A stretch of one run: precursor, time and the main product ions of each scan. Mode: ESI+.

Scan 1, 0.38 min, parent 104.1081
	104.1051/100.0
	60.0821/89.3
	58.0665/67.9
	59.0743/7.1

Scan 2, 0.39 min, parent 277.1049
	112.8959/100.0
	277.1042/76.9
	136.9405/7.0

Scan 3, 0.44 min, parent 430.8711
	332.8938/100.0
	234.9172/89.2
	136.9400/70.2
	430.8720/27.9
	251.0258/5.2

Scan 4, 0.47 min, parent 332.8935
	136.9404/100.0
	234.9171/91.1
	332.8947/40.7

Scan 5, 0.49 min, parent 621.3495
	330.1581/100.0
	621.3508/28.8
	425.1354/13.5

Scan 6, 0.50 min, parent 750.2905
	364.1192/100.0
	425.1360/25.3
	750.2910/25.1

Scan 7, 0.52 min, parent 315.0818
	298.2442/100.0
	226.1077/96.3
	242.1853/71.1
	150.9722/67.4
	255.1570/58.4
	280.2290/45.9
	297.1382/42.1
	297.2404/42.1
	257.2253/39.1
	164.0700/31.2
	136.9396/28.5
	196.1206/25.6
	170.0140/23.8
	88.1132/22.9

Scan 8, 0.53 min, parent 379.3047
	379.3054/100.0
	88.1134/34.7
	362.1236/17.4
	362.2422/14.7
	344.2299/13.7
	304.2015/9.5
	292.1962/4.2
	114.8942/2.8
	330.2201/2.5
	295.2144/2.4
	334.9169/2.1
	296.1962/1.6
	125.0639/1.5
	281.1045/1.5

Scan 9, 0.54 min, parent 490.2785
	104.1077/100.0
	490.2823/62.5
	414.2132/39.7
	414.2367/12.9
	473.2578/8.3
	416.2168/7.7
	455.3116/7.2
	115.0875/4.1

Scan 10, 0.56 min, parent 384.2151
	384.2162/100.0
	59.0643/16.1
	367.2582/4.8
	302.1541/3.1
	367.2133/2.7
	302.1326/2.3
	367.2796/1.9
	121.1000/1.6
	366.2983/1.5
	88.1155/1.3
	193.1344/1.1
	326.1652/1.1
	349.2426/0.8
	324.2117/0.7

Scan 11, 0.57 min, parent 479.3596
	104.1082/100.0
	376.2605/54.3
	102.1275/34.8
	103.1327/19.8
	444.3268/8.8
	378.2592/7.9
	462.3138/4.0

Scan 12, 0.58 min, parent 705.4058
	414.2151/100.0
	705.4144/44.1
	318.2996/17.7
	427.1330/11.9
	319.3032/11.7
	378.2691/7.2
	425.1353/7.1
	377.2613/6.2
	426.1401/6.2
	330.1660/5.5
	376.2629/4.6
	453.1622/4.5

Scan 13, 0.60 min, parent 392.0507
	376.2550/100.0
	375.2480/45.7
	318.3001/30.8
	149.0231/19.7
	293.1734/8.8
	374.2941/6.6
	358.2282/6.5
	308.2122/6.0
	150.0266/5.8
	374.2272/5.0
	374.2723/5.0
	329.1978/4.7
	291.1770/4.4
	279.1559/4.3

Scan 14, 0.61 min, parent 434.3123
	434.3123/100.0
	417.2170/18.1
	59.0639/14.1
	119.0867/4.3
	120.0895/2.8
	376.2588/2.5
	135.0808/2.0
	136.0842/1.3
	282.1426/0.8

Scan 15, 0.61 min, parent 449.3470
	449.3480/100.0
	74.0988/12.2
	376.2605/11.6
	432.2034/2.5
	133.0646/1.8
	297.1400/1.4
	302.1918/0.8
	298.1359/0.8
	367.1270/0.8

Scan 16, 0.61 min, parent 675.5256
	675.5278/100.0
	487.9021/56.8
	300.2778/36.0
	599.5449/27.6
	376.2584/22.9
	460.4152/15.1
	486.4269/6.2
	488.4023/2.5
	437.1931/2.3

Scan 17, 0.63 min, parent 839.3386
	453.1676/100.0
	425.1366/28.9
	839.3385/21.2
	464.3664/18.7
	463.3626/17.3

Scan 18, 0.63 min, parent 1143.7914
	768.5368/100.0
	393.2859/98.2
	376.2592/56.1
	751.5111/36.0
	1143.7893/30.1

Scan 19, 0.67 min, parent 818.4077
	415.2080/100.0
	432.2391/57.3
	387.1813/32.5
	404.2052/15.1
	633.5652/8.6
	119.0854/8.2
	281.1393/6.4
	414.2105/4.2

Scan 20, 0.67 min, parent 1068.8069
	318.3001/100.0
	693.5513/56.9
	1068.7953/17.2

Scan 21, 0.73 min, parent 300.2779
	300.2785/100.0
	58.0680/18.0
	140.1436/17.1
	235.1661/8.2
	209.1503/6.8
	263.7330/6.2
	275.1969/3.9
	265.2144/2.8
	283.2252/2.8
	261.1814/1.9
	283.1650/1.2
	149.1342/1.0
	123.1143/1.0
	165.0927/0.9

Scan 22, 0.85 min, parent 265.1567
	265.1599/100.0
	149.0240/73.1
	247.2079/13.9
	149.0592/12.6
	219.1341/10.2
	179.1502/9.8
	205.0641/4.4
	121.0337/3.8
	93.0663/3.7
	145.0159/3.7
	137.0398/3.6
	223.1132/3.4
	205.1030/3.3
	205.1656/3.3

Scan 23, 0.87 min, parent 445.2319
	445.2285/100.0
	59.0629/22.2
	363.2201/3.0
	333.1053/2.6
	202.9614/2.0
	88.1095/1.5
	231.2405/1.1

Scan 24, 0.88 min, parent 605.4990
	605.4976/100.0
	230.2471/85.9

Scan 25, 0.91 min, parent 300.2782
	300.2774/100.0
	58.0678/16.8
	140.1432/16.3
	235.1669/6.1
	209.1507/5.8
	263.7334/5.1
	275.1996/2.3
	265.2160/1.8
	261.1817/1.7
	283.2260/1.3
	123.1180/0.7

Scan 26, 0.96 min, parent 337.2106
	337.2127/100.0
	59.0631/80.3
	319.2625/11.8
	279.0911/9.0
	277.1938/5.3
	250.2264/4.4
	279.1065/4.0

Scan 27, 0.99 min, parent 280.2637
	150.0266/100.0
	149.0232/94.7
	206.0882/20.8
	205.0861/6.2

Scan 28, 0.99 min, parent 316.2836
	281.2462/100.0
	316.2871/65.0
	299.2609/37.2
	212.2368/18.8
	299.2229/15.2
	267.1910/10.1
	256.2628/9.8
	263.2420/8.0
	253.2514/6.0
	81.0685/5.9
	245.2192/5.8
	235.2476/5.1
	69.0733/4.8
	256.9628/4.7

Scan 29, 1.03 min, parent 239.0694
	163.0763/100.0
	197.1437/44.4
	221.1848/39.2
	128.0385/35.8
	109.1046/33.0
	105.0359/31.6
	197.1050/29.6
	127.0491/26.7
	59.0533/20.2
	221.1625/15.7
	198.0434/14.8
	70.0767/13.2
	152.0723/13.0
	151.1165/13.0

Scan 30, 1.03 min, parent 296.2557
	149.0239/100.0
	296.2567/40.1
	279.1576/20.4
	205.0863/19.9

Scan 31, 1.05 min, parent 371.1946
	371.1968/100.0
	59.0634/53.4
	268.2639/39.5
	178.1593/22.9
	234.1853/19.9
	275.2773/11.4
	353.2952/9.2
	178.1242/6.8
	270.2276/5.4
	313.2969/4.5
	191.1635/4.2
	311.0338/4.1
	289.1563/3.2
	330.2745/2.5

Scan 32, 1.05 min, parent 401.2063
	88.1133/100.0
	401.2102/98.2
	89.1178/39.3
	383.3021/25.8
	59.0629/22.2
	383.3353/18.4
	341.1071/10.4
	265.2656/9.2
	384.2975/7.4
	366.2229/7.2

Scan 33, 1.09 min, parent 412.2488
	377.3083/100.0
	371.1656/94.3
	412.2484/93.7
	395.3051/77.7
	395.2738/56.5
	88.1112/36.4
	318.3070/30.8
	395.3262/28.2
	318.2942/25.3
	311.1753/25.1
	231.2159/16.2
	100.1074/16.0
	359.2842/13.5
	320.2538/12.7

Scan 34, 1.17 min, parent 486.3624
	486.3553/100.0
	88.1131/25.1
	427.2101/5.8
	399.2399/3.1
	469.3437/2.7
	383.1067/2.5
	469.1770/2.5
	314.2705/2.2
	451.3297/1.7
	399.2822/1.6
	111.0898/1.4
	469.3032/1.3
	451.2832/1.2
	225.1452/1.2

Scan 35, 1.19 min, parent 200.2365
	200.2374/100.0
	98.9763/81.7
	140.0033/17.2
	158.9955/9.7
	159.0303/7.8
	54.9881/4.0

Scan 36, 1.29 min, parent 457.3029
	457.3038/100.0
	59.0639/11.6
	440.2651/4.0
	180.9791/3.8
	399.3588/3.8
	398.2172/3.8
	71.0601/2.4
	111.0840/2.0
	230.2431/1.4
	215.1058/1.4

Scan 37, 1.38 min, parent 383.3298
	383.3298/100.0
	301.1386/31.6
	149.0618/3.6
	277.1603/2.9
	284.2376/2.4
	159.1185/2.1
	365.3020/2.0
	366.3089/1.6
	348.2328/1.5

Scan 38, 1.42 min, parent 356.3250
	339.2906/100.0
	59.0640/66.0
	321.2799/47.9
	339.1907/36.4
	321.2954/24.5
	267.2624/22.4
	321.2607/15.8
	263.2205/14.8
	109.0999/14.3
	315.1510/12.1
	303.2774/10.6
	151.1457/10.3
	285.2303/10.3
	83.0876/9.7

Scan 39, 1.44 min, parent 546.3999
	184.0726/100.0
	529.3724/93.3
	403.2321/22.5
	528.3343/17.2
	291.2339/16.9
	247.2030/11.7
	133.0854/9.1
	165.0921/8.2
	485.2117/6.0
	485.3398/5.5
	209.1181/5.2
	89.0587/4.7

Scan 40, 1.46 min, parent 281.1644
	151.0283/100.0
	150.0272/76.8
	149.0226/55.9
	281.1614/32.7
	207.0895/13.2
	206.0909/6.9
	123.0326/5.3
	121.0270/4.8
	205.0810/4.6

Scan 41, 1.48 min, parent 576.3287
	576.3317/100.0
	496.4246/60.4
	518.3239/51.1
	88.1148/35.1
	479.3865/28.4
	298.3083/25.8
	496.3955/18.8
	459.2529/15.3
	280.1708/15.2
	518.3055/13.3
	313.2874/11.5
	280.2677/10.9
	281.1663/8.7
	479.4049/8.5

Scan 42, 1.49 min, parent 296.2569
	149.0233/100.0
	279.1593/22.1
	205.0853/18.4

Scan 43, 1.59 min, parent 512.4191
	512.4130/100.0
	327.2009/32.2
	495.3921/18.7
	133.0871/7.5
	177.1130/3.4
	89.0568/1.4
	89.0654/1.3

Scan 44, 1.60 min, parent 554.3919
	496.3381/100.0
	554.3920/17.4
	184.0733/10.1
	478.3282/5.7

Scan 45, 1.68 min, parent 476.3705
	476.3709/100.0
	433.2330/24.1
	415.2218/5.2
	313.2760/4.8
	459.2798/2.4
	418.3409/1.7
	441.3139/1.7
	85.0294/1.1

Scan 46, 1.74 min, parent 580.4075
	522.3547/100.0
	580.4068/24.8
	184.0731/10.5
	301.1417/8.0
	302.1430/7.0
	504.3427/4.2

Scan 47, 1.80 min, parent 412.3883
	412.3900/100.0
	59.0630/27.6
	395.3101/7.7
	377.2877/7.5
	394.4070/5.5
	354.3394/4.2
	100.1163/3.9
	102.1271/2.7
	264.9597/2.7
	191.1180/2.3
	149.1302/2.0
	100.1071/1.7
	175.1133/1.5
	151.1475/1.4

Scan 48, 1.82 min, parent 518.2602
	518.2672/100.0
	459.2485/51.8
	457.2079/20.8
	475.2163/8.0
	381.2961/7.7
	441.3247/7.4
	104.1076/7.3
	313.2719/6.3
	159.0649/5.5
	240.2680/2.9

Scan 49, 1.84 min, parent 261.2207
	135.0799/100.0
	261.2218/72.3
	163.1116/54.6
	107.0505/49.4
	191.1450/13.7
	177.1254/10.4
	205.1575/7.5
	98.9748/4.9
	149.0962/4.6

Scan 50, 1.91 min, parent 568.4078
	510.3555/100.0
	568.4075/15.7
	184.0731/10.8
	492.3452/5.0

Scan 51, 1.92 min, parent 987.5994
	987.6097/100.0
	480.3057/30.9
	367.2853/20.1
	508.3063/16.1
	339.2984/5.9
	510.3436/5.0
	532.3476/2.3
	462.3071/2.1
	927.5485/1.7
	533.3436/1.3

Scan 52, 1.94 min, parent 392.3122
	149.0227/100.0
	150.0276/53.2
	279.1685/19.2
	374.3183/16.7
	262.1663/11.6
	164.1056/9.2
	251.0417/9.1
	357.2578/8.2
	71.0895/7.3
	280.1588/7.2
	127.0840/6.5
	168.0317/5.6
	221.1727/4.3
	205.0865/4.1

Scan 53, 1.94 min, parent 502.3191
	485.2898/100.0
	459.2484/89.6
	443.2600/30.0
	133.1004/19.7
	441.2369/17.9
	189.1107/15.0
	339.2888/13.0
	337.1989/12.2
	149.0940/10.7
	379.2818/5.1
	467.2891/5.0
	153.0901/4.3

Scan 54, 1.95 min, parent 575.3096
	575.3130/100.0
	280.1601/15.7
	279.1570/13.0
	149.0239/12.4
	59.0651/10.0
	205.0813/7.2
	297.2341/5.5
	205.0982/4.6
	150.0278/3.6
	206.0984/2.6

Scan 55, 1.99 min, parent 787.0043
	532.3320/100.0
	787.0094/27.2
	473.2640/19.3

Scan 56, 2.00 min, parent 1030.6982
	1030.6874/100.0
	1019.7061/16.1
	510.3586/5.0
	532.3365/3.7
	1020.6984/1.1
	524.3721/1.0
	776.0019/1.0
	473.2723/0.8

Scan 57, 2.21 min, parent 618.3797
	618.3757/100.0
	88.1140/9.9
	582.1970/9.0
	340.3573/6.9
	558.4318/6.4
	557.1295/5.2
	600.5116/4.1
	557.1006/3.4
	477.3678/3.1
	524.2365/2.7
	558.3680/2.3
	454.2251/2.0
	577.4034/1.7
	323.3048/1.7

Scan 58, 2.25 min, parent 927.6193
	927.6195/100.0
	464.3116/56.9
	671.4484/5.5
	867.6232/5.3
	446.2953/4.2
	867.5856/4.1
	292.3013/4.0
	807.3940/2.6
	671.4058/2.4
	867.6707/2.3

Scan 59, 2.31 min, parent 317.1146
	317.1157/100.0
	256.9633/6.6
	299.1863/1.7
	155.0842/0.8
	300.1636/0.6
	281.2436/0.6

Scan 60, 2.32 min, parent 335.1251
	335.1281/100.0
	149.0217/8.3
	256.9616/7.3
	185.0929/2.4

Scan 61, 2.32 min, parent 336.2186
	295.1960/100.0
	336.2227/32.9
	319.2808/15.0
	163.1125/14.9
	313.2114/13.7
	151.0958/9.5
	319.2296/6.9
	59.0612/4.5

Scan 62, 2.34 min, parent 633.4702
	573.4241/100.0
	243.2875/83.2
	242.2809/65.8
	573.3961/44.0
	261.0501/35.7
	548.3903/34.5
	573.3494/30.8
	546.3463/17.2
	242.2941/11.4
	573.3234/8.8
	282.2694/6.2

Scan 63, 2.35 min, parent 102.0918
	60.0477/100.0
	102.0933/74.0
	60.0851/21.9

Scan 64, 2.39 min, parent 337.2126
	59.0632/100.0
	337.2165/65.3

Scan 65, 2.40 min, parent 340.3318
	340.3331/100.0
	59.0640/48.1
	282.2847/46.3
	323.2891/15.5
	282.2975/12.1
	322.2974/10.3
	323.2092/7.8
	323.2434/6.5
	305.2848/5.0
	322.2211/4.5
	123.1146/4.0
	113.0546/3.1
	322.2646/2.6
	322.3406/2.6

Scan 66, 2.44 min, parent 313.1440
	149.0228/100.0
	91.0558/65.8
	313.1466/58.1
	205.0852/25.6
	121.0293/6.6
	296.2696/6.3
	254.2778/5.9
	137.1357/4.9
	268.2644/4.5

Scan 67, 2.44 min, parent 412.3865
	412.3849/100.0
	376.3184/32.1
	394.3719/12.8
	59.0647/11.9
	371.2304/7.2
	311.2512/5.3
	156.0989/5.0
	377.3502/4.8
	179.1080/4.0
	395.3502/3.0
	371.2539/2.9
	354.2425/1.9
	123.1192/1.7
	217.1606/1.5

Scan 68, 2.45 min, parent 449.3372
	329.2063/100.0
	59.0645/93.3
	404.2669/36.9
	367.2682/35.2
	431.2883/28.6
	414.3554/18.7
	88.1156/4.3

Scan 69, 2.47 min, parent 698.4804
	698.4854/100.0
	524.3652/53.6
	524.3939/19.6
	639.3588/6.3

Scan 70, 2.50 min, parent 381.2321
	321.2106/100.0
	381.2361/16.8

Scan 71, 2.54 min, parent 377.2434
	377.2437/100.0
	336.1829/22.2
	256.9659/9.7
	217.0605/3.4
	321.1812/3.3
	230.2475/2.4
	214.9573/1.8
	135.0798/1.7
	261.0510/1.5
	334.1843/1.3
	261.0377/1.2

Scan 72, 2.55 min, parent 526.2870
	526.2842/100.0
	270.2785/28.4
	271.2816/23.3
	465.2254/22.4
	184.0729/14.8
	465.2416/10.4
	465.2535/9.4
	508.3931/6.5
	491.3310/5.1
	186.0799/4.7
	185.0724/4.7
	185.0832/3.9
	508.3708/3.9
	167.9751/3.0

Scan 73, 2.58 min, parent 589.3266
	589.3218/100.0
	59.0634/14.3
	529.2250/9.9

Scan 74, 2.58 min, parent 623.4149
	270.2769/100.0
	354.3390/67.7
	345.2761/61.2
	184.0745/60.2
	614.9348/35.0
	547.3598/23.6
	605.4193/19.8
	435.2974/19.6
	579.2346/19.4
	565.3772/19.2
	340.3003/18.6
	339.2960/14.9
	547.3450/14.2
	89.0608/14.0

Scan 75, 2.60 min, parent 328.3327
	59.0633/100.0
	328.3318/99.5
	310.3102/67.8
	311.2947/13.5
	270.2803/11.9
	275.2734/4.0

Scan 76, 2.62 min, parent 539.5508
	270.2797/100.0
	503.4595/43.4
	539.5494/33.3
	479.1955/5.2

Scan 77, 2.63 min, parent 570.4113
	301.1414/100.0
	570.4039/39.9
	502.4556/7.2
	510.2289/5.8
	300.3215/5.0
	252.2348/4.4

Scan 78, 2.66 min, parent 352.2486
	352.2509/100.0
	74.0974/99.4
	335.2894/13.7
	335.3111/13.7
	334.3035/12.1
	311.0394/10.2
	334.3487/7.9
	317.2951/7.7
	208.1163/7.5
	59.0620/6.0
	322.3175/4.7
	59.0717/4.6
	317.2385/4.6
	299.2667/4.5

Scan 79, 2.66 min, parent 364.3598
	347.3177/100.0
	151.0944/48.3
	252.0512/16.1
	89.0596/15.0
	347.2363/9.5
	113.0634/9.0
	86.0718/8.9
	141.0860/8.4
	329.2705/7.4
	265.0927/5.5
	311.2735/5.4
	271.2588/5.0
	69.0717/4.2
	149.1299/4.1

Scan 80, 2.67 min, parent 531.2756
	531.2793/100.0
	119.0862/29.6
	397.2029/6.7
	488.2971/5.4
	411.1794/5.4
	502.4831/5.3
	307.1151/5.1
	488.2643/4.5
	263.1294/4.3
	471.2621/3.2
	133.0677/2.9
	220.1106/1.3

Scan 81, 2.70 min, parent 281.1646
	151.0287/100.0
	150.0272/74.2
	149.0229/51.4
	281.1686/29.1
	207.0900/19.7
	206.0895/7.0
	122.0338/5.8
	123.0379/5.6
	239.1491/4.1

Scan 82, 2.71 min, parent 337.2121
	59.0633/100.0
	337.2143/69.4
	292.2748/4.6

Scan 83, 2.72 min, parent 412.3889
	412.3881/100.0
	59.0615/21.4
	394.3829/7.9
	377.3336/7.0
	88.1148/5.0
	377.2820/2.8
	354.3411/2.7
	395.2495/2.1
	395.2888/2.1
	123.1139/2.0
	339.2974/2.0
	395.3267/1.4
	129.0961/1.2

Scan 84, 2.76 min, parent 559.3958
	559.3898/100.0
	281.2930/8.1
	501.3903/7.2
	149.0747/5.9
	59.0633/3.7
	280.2901/2.7
	59.0684/1.8

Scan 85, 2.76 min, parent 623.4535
	623.4574/100.0
	621.4838/17.6
	525.3738/14.1
	310.3064/13.4
	563.2745/10.5
	283.2576/8.9
	563.2158/6.3
	297.2944/4.6
	614.9545/4.4
	328.3242/4.3
	563.1941/4.2
	533.4280/4.1
	614.9178/2.2
	563.3231/2.1

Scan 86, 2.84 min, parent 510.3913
	510.3851/100.0
	449.2396/21.8
	184.0731/8.5
	104.1075/5.0
	167.9793/3.2
	492.3435/2.0
	256.2985/1.4
	493.4169/0.9

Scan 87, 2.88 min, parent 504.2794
	504.2796/100.0
	443.2251/23.4
	364.8513/9.9
	461.2405/6.7
	365.3671/6.3
	256.3152/4.7
	443.2036/4.4
	256.2923/3.7
	140.1445/3.5
	391.3353/2.9
	365.3266/2.8
	161.9682/2.1
	443.2486/1.9
	487.3508/1.6

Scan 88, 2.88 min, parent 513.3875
	513.3882/100.0
	504.8746/70.2
	256.2959/21.6
	240.2297/16.0
	328.2064/15.7
	133.0858/13.9
	464.3588/8.3
	453.2093/8.2
	59.0668/3.7

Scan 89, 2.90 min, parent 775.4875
	775.4990/100.0
	766.9834/60.2
	703.8902/11.9
	291.2372/8.8
	247.1998/4.0
	165.0964/3.3
	609.2914/3.2
	767.0135/2.7

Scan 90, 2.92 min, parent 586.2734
	525.2262/100.0
	586.2789/84.8
	526.2586/55.6
	256.2982/27.9
	488.3108/12.7
	243.9667/9.1
	439.3469/5.2

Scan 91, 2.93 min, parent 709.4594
	709.4577/100.0
	700.9407/69.5
	637.8716/6.3
	291.2351/5.5
	256.3000/5.4
	184.0726/4.8
	701.4478/3.4

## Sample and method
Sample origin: Mus musculus
Run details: material: dorsal root ganglia; strain: C57BL/6; time: 16 weeks of age; treatment: high-fat diet
Study: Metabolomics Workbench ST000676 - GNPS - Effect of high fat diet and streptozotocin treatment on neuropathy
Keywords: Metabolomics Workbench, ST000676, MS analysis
